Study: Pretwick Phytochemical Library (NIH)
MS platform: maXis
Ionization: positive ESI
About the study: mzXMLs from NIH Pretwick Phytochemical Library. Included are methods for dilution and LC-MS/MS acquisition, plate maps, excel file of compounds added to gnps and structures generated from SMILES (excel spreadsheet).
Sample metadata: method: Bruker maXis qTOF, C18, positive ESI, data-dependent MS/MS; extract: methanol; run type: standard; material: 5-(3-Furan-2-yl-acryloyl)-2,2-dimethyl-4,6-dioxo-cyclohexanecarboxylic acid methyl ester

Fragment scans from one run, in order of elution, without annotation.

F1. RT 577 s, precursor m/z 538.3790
  95.010 71
  113.962 60
  155.982 71
  172.852 58
  190.943 55
  200.037 74
  209.935 77
  229.940 65
  233.051 74
  265.071 77
  272.832 63
  339.933 55
  342.945 61
  345.781 95
  355.035 81
  369.895 63
  376.265 60
  381.296 74
  383.807 66
  385.466 87
  388.822 53
  395.479 85
  396.837 68
  405.395 71
  407.798 61
  409.778 71
  429.814 71
  430.760 55
  438.190 65
  454.919 58
  461.749 81
  466.267 84
  498.500 66
  515.971 81
  516.310 100
  536.607 65

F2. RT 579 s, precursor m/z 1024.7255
  107.961 44
  431.917 26
  462.780 42
  552.719 60
  577.518 44
  592.750 36
  598.457 29
  632.913 32
  633.659 44
  678.004 19
  724.037 39
  759.922 27
  763.949 27
  777.879 39
  806.101 47
  834.998 20
  836.626 25
  839.899 23
  842.451 32
  853.032 38
  893.272 36
  902.007 29
  924.125 23
  933.533 29
  943.996 31
  944.467 54
  983.937 100
  985.926 37
  986.197 29
  1001.942 47
  1002.940 45
  1003.913 21
  1003.971 46
  1004.847 25
  1011.929 37
  1013.894 36

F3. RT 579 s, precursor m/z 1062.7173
  104.951 51
  107.967 35
  114.024 28
  132.959 36
  140.037 39
  166.024 36
  173.979 27
  174.976 40
  254.876 34
  490.939 43
  496.427 36
  499.180 29
  523.334 53
  533.003 45
  565.945 33
  565.992 30
  579.049 38
  635.689 26
  659.978 32
  671.619 33
  677.970 25
  716.101 37
  765.523 32
  789.999 35
  873.538 41
  901.995 26
  944.951 31
  945.024 29
  947.896 38
  977.972 25
  995.930 29
  995.996 32
  1005.964 25
  1022.958 32
  1038.938 36
  1039.931 100

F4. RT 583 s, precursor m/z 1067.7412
  129.984 25
  132.959 42
  146.116 28
  164.982 100
  165.983 56
  166.980 86
  174.976 43
  176.979 39
  205.073 39
  455.934 38
  462.934 33
  520.388 37
  573.956 39
  677.984 35
  728.355 36
  730.602 50
  777.780 46
  789.983 24
  790.056 31
  810.912 25
  829.378 28
  861.149 31
  874.446 37
  882.556 45
  909.897 37
  922.020 39
  924.150 41
  958.403 30
  983.951 28
  996.921 25
  1001.937 31
  1005.971 26
  1009.408 25
  1013.924 38
  1029.769 32
  1041.953 30

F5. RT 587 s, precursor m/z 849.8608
  184.160 14
  314.662 5
  368.992 28
  391.928 42
  410.947 35
  478.866 5
  482.107 31
  543.968 49
  558.696 32
  574.838 34
  614.188 43
  619.660 33
  621.266 38
  634.682 18
  675.654 44
  675.979 38
  676.963 30
  677.999 25
  707.335 11
  710.584 40
  755.578 39
  757.620 30
  787.853 22
  807.888 34
  807.997 100
  808.136 6
  809.006 44
  809.977 25
  814.560 34

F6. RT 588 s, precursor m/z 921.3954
  146.022 7
  175.994 7
  177.189 9
  229.924 9
  238.950 10
  247.932 13
  250.912 11
  259.941 7
  282.198 8
  284.053 7
  299.928 12
  319.932 6
  321.928 12
  331.964 7
  361.942 11
  401.984 6
  411.942 6
  433.938 17
  451.957 9
  453.948 18
  454.937 13
  524.546 7
  545.959 10
  563.973 13
  565.965 37
  566.944 14
  573.999 6
  589.073 8
  606.552 8
  657.960 19
  677.972 64
  678.987 19
  789.987 100
  790.988 18
  807.995 8
  916.838 8

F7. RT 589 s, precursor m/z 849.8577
  109.940 26
  173.992 25
  175.980 24
  209.984 24
  242.908 35
  292.927 25
  348.960 29
  357.048 35
  359.946 14
  391.924 23
  413.780 22
  415.182 42
  428.437 17
  454.947 25
  459.152 19
  462.994 22
  488.701 9
  508.687 30
  512.721 17
  563.987 23
  585.808 15
  586.612 26
  608.278 22
  609.015 17
  623.177 8
  640.269 40
  642.638 24
  674.718 30
  675.980 8
  681.278 32
  693.960 24
  695.014 19
  695.980 17
  750.526 12
  805.695 24
  807.998 100

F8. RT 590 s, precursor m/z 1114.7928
  167.821 6
  171.047 15
  192.006 18
  193.920 11
  194.035 91
  195.044 17
  195.982 16
  196.034 100
  204.008 17
  204.039 13
  211.049 12
  319.862 15
  343.830 8
  569.317 21
  657.134 6
  772.970 11
  792.401 11
  798.925 9
  817.585 9
  873.816 7
  878.505 9
  907.677 9
  921.714 4
  922.070 13
  924.041 4
  930.137 9
  943.992 12
  994.616 10
  1003.952 7
  1023.004 10
  1052.346 6

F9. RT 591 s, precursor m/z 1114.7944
  95.087 12
  106.132 15
  124.029 10
  128.040 14
  134.010 8
  151.011 10
  173.966 7
  176.022 19
  177.009 8
  188.168 14
  188.892 10
  194.008 12
  194.034 100
  195.030 8
  196.031 47
  198.113 10
  453.761 8
  603.248 12
  603.957 12
  701.762 6
  754.730 6
  767.733 8
  777.685 6
  791.315 9
  897.178 4
  921.985 14
  922.031 8
  923.007 12
  1101.985 8

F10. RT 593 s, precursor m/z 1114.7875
  136.999 10
  137.071 11
  149.017 11
  151.014 13
  173.843 7
  178.024 12
  192.017 11
  194.035 100
  194.155 5
  194.846 4
  194.991 4
  195.097 15
  195.146 4
  196.033 39
  197.039 10
  197.254 4
  202.986 3
  606.419 7
  714.664 9
  748.935 7
  802.963 5
  809.025 10
  809.620 9
  868.927 11
  877.632 6
  896.523 9
  909.524 9
  911.686 9
  921.977 9
  922.946 12
  934.847 4
  937.526 6
  958.403 7
  976.945 8
  995.645 7
  1004.772 8

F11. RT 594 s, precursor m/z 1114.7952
  107.969 16
  112.941 15
  137.955 14
  146.880 11
  158.070 23
  176.017 10
  178.024 26
  192.023 17
  194.036 100
  194.919 19
  195.033 25
  195.099 17
  196.034 90
  197.100 13
  200.054 18
  204.022 11
  452.482 23
  534.816 13
  547.780 18
  616.731 14
  622.999 9
  689.736 7
  710.102 25
  860.477 14
  903.013 14
  908.133 23
  922.005 15
  922.155 12
  943.985 14
  948.393 7
  957.591 10
  974.682 17
  1024.934 8
  1047.929 12
  1060.380 10
  1065.896 15

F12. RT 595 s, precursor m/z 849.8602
  133.106 5
  149.957 32
  257.926 43
  317.025 17
  387.250 10
  388.861 20
  445.154 33
  451.961 27
  483.003 44
  491.041 20
  491.861 17
  564.980 27
  635.936 39
  650.051 30
  656.670 9
  659.002 45
  674.744 7
  675.965 23
  678.959 30
  680.100 32
  680.921 18
  683.998 25
  695.970 36
  698.945 47
  706.050 21
  711.566 21
  719.605 51
  726.707 26
  738.872 24
  807.996 100
  808.988 31
  809.598 10
  810.442 10
  810.872 15
  810.997 52
  828.387 9

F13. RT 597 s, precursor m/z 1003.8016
  393.273 43
  594.229 32
  627.786 27
  630.887 22
  657.929 29
  780.146 41
  786.892 25
  815.628 37
  825.948 25
  891.999 26
  914.477 5
  943.980 41
  943.999 100
  944.985 60
  944.996 32
  945.020 40
  998.920 32

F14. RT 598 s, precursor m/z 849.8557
  158.959 30
  247.941 44
  292.320 4
  299.920 16
  319.922 38
  348.982 20
  408.852 7
  411.940 44
  431.694 29
  442.081 4
  523.940 27
  526.796 21
  593.846 15
  594.004 48
  597.683 19
  597.717 33
  607.999 31
  656.991 13
  675.985 33
  689.244 21
  708.818 26
  710.663 12
  722.121 15
  790.005 15
  807.994 100
  808.097 25
  809.014 29

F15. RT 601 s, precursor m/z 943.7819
  99.951 54
  107.943 52
  108.107 53
  343.666 32
  368.395 44
  398.710 44
  407.741 30
  442.402 34
  451.392 35
  462.691 47
  498.386 24
  543.527 28
  547.170 5
  682.599 21
  696.157 52
  714.443 10
  739.087 43
  743.139 32
  745.784 12
  766.390 37
  769.594 49
  789.816 24
  818.571 26
  820.423 22
  830.812 30
  911.876 24
  928.646 23
  943.769 100

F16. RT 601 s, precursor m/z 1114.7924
  165.045 10
  167.916 11
  171.181 16
  175.841 9
  193.027 16
  193.990 100
  195.001 12
  195.176 5
  195.989 50
  203.989 16
  311.779 13
  406.821 12
  473.857 4
  669.751 15
  686.457 8
  743.572 10
  763.957 12
  767.514 14
  809.589 14
  820.445 12
  835.476 14
  887.719 12
  899.772 12
  910.609 8
  921.791 16
  943.746 11
  945.832 7
  966.656 10
  973.548 8
  999.587 19
